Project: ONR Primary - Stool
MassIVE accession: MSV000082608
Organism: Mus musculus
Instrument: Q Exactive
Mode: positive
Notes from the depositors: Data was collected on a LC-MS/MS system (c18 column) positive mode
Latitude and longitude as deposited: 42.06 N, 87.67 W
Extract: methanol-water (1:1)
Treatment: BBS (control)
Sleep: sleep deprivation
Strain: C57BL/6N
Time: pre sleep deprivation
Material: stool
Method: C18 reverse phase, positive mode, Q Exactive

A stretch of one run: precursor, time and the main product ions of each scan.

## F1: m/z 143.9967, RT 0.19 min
- ++++ (over 50%): 122.0191, 84.9598
- +++ (15 to 50%): 120.0235, 102.9701
- ++ (4 to 15%): 97.0076
- + (up to 4%): 121.9658, 120.9809

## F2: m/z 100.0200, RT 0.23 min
- ++++ (over 50%): 82.0138, 58.9982
- +++ (15 to 50%): 77.0085
- ++ (4 to 15%): 95.0189, 83.0143
- + (up to 4%): 78.0093, 59.9990, 58.9537

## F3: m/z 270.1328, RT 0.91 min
- ++++ (over 50%): 270.1315
- +++ (15 to 50%): 140.0708
- ++ (4 to 15%): 251.1407, 224.1289, 211.1453

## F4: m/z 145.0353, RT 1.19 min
- ++++ (over 50%): 122.0192
- +++ (15 to 50%): 84.9598
- ++ (4 to 15%): 121.9664, 102.9703, 97.0077
- + (up to 4%): 117.0698

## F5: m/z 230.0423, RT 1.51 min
- ++++ (over 50%): 230.0427
- ++ (4 to 15%): 184.0755, 183.0917, 170.0607, 162.2023, 123.9722, 116.0702, 86.0964, 84.9596, 77.8922, 70.0655

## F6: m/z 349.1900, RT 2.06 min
- ++++ (over 50%): 349.1859, 303.1811
- +++ (15 to 50%): 288.1712
- ++ (4 to 15%): 321.9106, 276.1721, 201.0872, 199.9775, 173.0853, 119.8503, 86.0965, 64.0257

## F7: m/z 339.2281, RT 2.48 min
- ++++ (over 50%): 276.1958, 84.0809
- +++ (15 to 50%): 321.2164, 258.1859, 162.0584, 130.0863
- ++ (4 to 15%): 284.8656, 277.1994, 275.2108, 247.8430, 220.1342, 210.1495, 192.1383, 134.0961, 124.0389, 120.0808, 114.0550, 101.0595, 86.0963, 83.0489, 80.0494, 70.0655
- + (up to 4%): 166.9388, 51.0784

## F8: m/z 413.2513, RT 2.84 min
- ++++ (over 50%): 413.2527
- ++ (4 to 15%): 322.7531, 265.8222, 241.1445, 212.0703, 110.0712, 84.0810, 70.0654
- + (up to 4%): 156.0770, 116.0715, 115.8615

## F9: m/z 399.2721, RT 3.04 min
- ++++ (over 50%): 399.2727
- ++ (4 to 15%): 70.0655
- + (up to 4%): 381.1883, 202.0599, 165.0136, 130.0868, 110.0719, 100.8889, 89.9178, 86.0965, 84.0812

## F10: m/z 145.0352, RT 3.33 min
- ++++ (over 50%): 122.0192
- +++ (15 to 50%): 84.9598
- ++ (4 to 15%): 121.9661, 117.0701, 97.0077
- + (up to 4%): 105.0698, 104.0083, 78.9972

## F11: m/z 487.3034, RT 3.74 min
- ++++ (over 50%): 487.2983
- ++ (4 to 15%): 175.1196, 161.1332, 147.1166, 145.1011, 140.0679, 130.0861, 129.8403, 116.0703, 109.1010, 107.0857, 95.0850, 89.8768, 84.0809, 82.0649

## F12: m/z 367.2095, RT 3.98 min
- ++++ (over 50%): 367.2093
- ++ (4 to 15%): 81.0704
- + (up to 4%): 257.0843, 109.1015, 91.8840, 84.0810, 70.0654, 55.0549

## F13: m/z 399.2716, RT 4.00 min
- ++++ (over 50%): 399.2726
- ++ (4 to 15%): 337.2703
- + (up to 4%): 369.2714, 209.0321, 165.9751, 159.1159, 121.1012, 114.8998, 95.0855, 93.0697, 86.0964, 83.0913, 81.0699, 73.8967, 70.0653

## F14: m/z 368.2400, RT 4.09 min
- ++++ (over 50%): 368.2451
- +++ (15 to 50%): 261.1852, 173.1330, 161.1337, 121.1013, 119.0850, 109.1015, 107.0855, 95.0856, 84.0809, 81.0699
- ++ (4 to 15%): 230.1269, 157.1012, 133.8210, 114.8535, 75.0742, 55.0549

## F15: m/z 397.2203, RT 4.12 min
- ++++ (over 50%): 397.2190
- ++ (4 to 15%): 379.2973, 379.2485, 145.1007, 133.1012, 121.1013, 95.0850, 93.0702, 84.0806, 81.0700, 69.0701
- + (up to 4%): 325.1597, 197.0770, 161.1339, 159.1168, 147.1167, 107.0858, 91.9152, 70.0653

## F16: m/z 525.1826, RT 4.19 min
- ++++ (over 50%): 445.2257, 427.2147
- +++ (15 to 50%): 525.1807
- ++ (4 to 15%): 446.2294, 428.2198, 409.2037, 134.0446
- + (up to 4%): 468.2416, 463.2359, 408.3196, 363.2498, 228.2596, 127.0321

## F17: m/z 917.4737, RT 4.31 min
- ++++ (over 50%): 527.1971
- +++ (15 to 50%): 447.2421, 429.2299, 411.2185, 356.2671, 355.2628
- ++ (4 to 15%): 528.2042, 509.1899, 463.8433, 448.2442, 396.8310, 393.2091, 374.2751, 373.2729, 133.9918, 63.0451, 52.9152

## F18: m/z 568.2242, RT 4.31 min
- ++++ (over 50%): 527.1982, 429.2320, 411.2212
- +++ (15 to 50%): 545.2098, 509.1876, 447.2436, 393.2097
- ++ (4 to 15%): 491.1788, 456.4445, 412.2251, 84.0809
- + (up to 4%): 448.2514, 372.7443, 272.2026, 267.1154, 204.1398, 168.0276, 145.8805, 110.0721

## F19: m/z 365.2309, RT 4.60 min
- ++++ (over 50%): 365.2308
- ++ (4 to 15%): 347.1829, 159.1172, 133.1011, 119.0855, 95.0856, 93.0696, 84.0810, 81.0698
- + (up to 4%): 306.1292, 271.0343, 256.0309, 79.0544, 65.0101, 55.0549

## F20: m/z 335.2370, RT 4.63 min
- ++++ (over 50%): 335.2396, 317.2264, 209.1327
- +++ (15 to 50%): 253.1591, 235.1489, 227.1431
- ++ (4 to 15%): 317.1759, 261.1617, 211.1482, 199.1466, 171.1173, 157.1022, 137.0604, 135.1171, 135.0807, 128.0467, 121.1013, 119.0855, 107.0852, 98.9838, 95.0855, 93.0698, 82.8740, 81.0702

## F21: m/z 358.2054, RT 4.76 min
- ++++ (over 50%): 335.1891, 317.1784
- ++ (4 to 15%): 353.2003, 336.1912, 311.2777, 56.9653
- + (up to 4%): 358.2063, 318.1820, 293.2660, 95.0855, 81.0699

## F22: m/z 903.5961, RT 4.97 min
- ++++ (over 50%): 431.2769
- +++ (15 to 50%): 495.3079
- ++ (4 to 15%): 432.2819, 393.0901
- + (up to 4%): 450.7415, 449.2881, 304.6715, 58.0154

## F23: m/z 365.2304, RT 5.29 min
- ++++ (over 50%): 365.2291
- ++ (4 to 15%): 308.3566, 199.1482, 159.1170, 133.1014, 121.1012, 119.0857, 95.0853, 81.0698

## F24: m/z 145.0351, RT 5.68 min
- ++++ (over 50%): 122.0192, 121.9662
- +++ (15 to 50%): 62.9295
- ++ (4 to 15%): 117.0701, 105.0701, 103.9556, 97.0076, 84.9598
- + (up to 4%): 145.0352, 130.0775, 104.0086, 102.9703

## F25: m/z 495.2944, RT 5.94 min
- ++++ (over 50%): 495.2923
- ++ (4 to 15%): 409.2010, 234.7446, 184.0740, 148.1766, 104.1069, 95.0857, 81.0699, 56.9549, 51.0711

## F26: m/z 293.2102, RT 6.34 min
- ++++ (over 50%): 293.2093, 151.1116, 95.0854, 81.0700
- +++ (15 to 50%): 121.1011, 109.1013, 95.0491, 93.0699, 83.0856, 69.0700, 67.0546
- ++ (4 to 15%): 275.2021, 223.1328, 177.1273, 173.1328, 165.1274, 163.1122, 159.1173, 149.1322, 149.0961, 145.1010, 135.1170, 133.1012, 123.1168, 119.0852, 107.0855, 107.0488, 105.0700, 99.0804, 97.1012, 97.0645, 91.0540, 85.0646, 79.0544, 71.0857, 55.0546

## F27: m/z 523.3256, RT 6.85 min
- ++++ (over 50%): 523.3247, 481.3287
- +++ (15 to 50%): 482.3327
- ++ (4 to 15%): 505.2256, 455.3148, 255.2108, 184.0745
- + (up to 4%): 358.0319, 140.9447, 95.0857, 65.9312, 60.0192, 50.0239

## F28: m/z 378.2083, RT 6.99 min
- ++++ (over 50%): 337.1820
- +++ (15 to 50%): 355.1927, 335.1664
- ++ (4 to 15%): 378.2067, 353.1773, 338.1860, 333.1508, 72.9375
- + (up to 4%): 356.1993, 336.1715, 331.1348, 90.9479

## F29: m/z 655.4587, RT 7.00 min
- ++++ (over 50%): 337.1818
- +++ (15 to 50%): 355.1929, 335.1673
- ++ (4 to 15%): 655.4589, 338.1841
- + (up to 4%): 82.9757

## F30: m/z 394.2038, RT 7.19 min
- ++++ (over 50%): 371.1877, 353.1773
- ++ (4 to 15%): 372.1902, 369.1714, 351.1627, 123.0440
- + (up to 4%): 375.2920, 354.1790, 333.1499, 175.1478, 72.9372, 70.0652

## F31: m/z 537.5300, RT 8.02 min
- ++++ (over 50%): 282.2786
- +++ (15 to 50%): 299.3051, 281.2946
- ++ (4 to 15%): 283.2824
- + (up to 4%): 537.5328, 421.3838

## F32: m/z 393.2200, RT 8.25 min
- ++++ (over 50%): 329.1771
- +++ (15 to 50%): 347.1885, 311.1664, 309.1508, 307.1348
- ++ (4 to 15%): 330.1800, 327.1615
- + (up to 4%): 328.8906, 325.1448, 193.1976, 176.1544, 80.9477, 72.9378, 67.9390

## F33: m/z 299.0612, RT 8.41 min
- ++++ (over 50%): 299.0615
- ++ (4 to 15%): 285.0286, 283.0294, 281.0519, 275.3208, 243.1258, 167.0450, 111.9047

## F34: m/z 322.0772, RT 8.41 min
- ++++ (over 50%): 299.0611
- ++ (4 to 15%): 300.0618, 283.0294, 281.0522
- + (up to 4%): 266.9992

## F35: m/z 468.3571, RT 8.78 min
- ++++ (over 50%): 468.3573
- +++ (15 to 50%): 186.0656
- + (up to 4%): 92.0884, 50.9585, 50.9560

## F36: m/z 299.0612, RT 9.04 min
- ++++ (over 50%): 299.0615
- ++ (4 to 15%): 285.0294, 281.0510, 169.7923

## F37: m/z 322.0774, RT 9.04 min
- ++++ (over 50%): 299.0612
- ++ (4 to 15%): 300.0623, 283.0298, 281.0504
- + (up to 4%): 266.9988

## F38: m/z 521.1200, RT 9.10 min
- ++++ (over 50%): 299.0614, 225.0431, 223.0635
- +++ (15 to 50%): 167.0554
- ++ (4 to 15%): 300.0619, 283.0304, 281.0509, 227.0228, 226.0440, 91.0574
- + (up to 4%): 465.9650, 359.1995, 344.9748, 239.0954, 224.0653, 149.0462, 73.0471

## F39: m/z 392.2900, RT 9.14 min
- ++++ (over 50%): 336.2315
- +++ (15 to 50%): 280.1703
- ++ (4 to 15%): 244.2061, 178.2219, 127.0706, 79.9791, 73.9094, 62.9331, 57.0703

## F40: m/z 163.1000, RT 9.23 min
- ++++ (over 50%): 113.9637
- +++ (15 to 50%): 163.0977, 131.9742, 72.9374
- ++ (4 to 15%): 122.0713, 105.0333, 90.9477, 71.9295
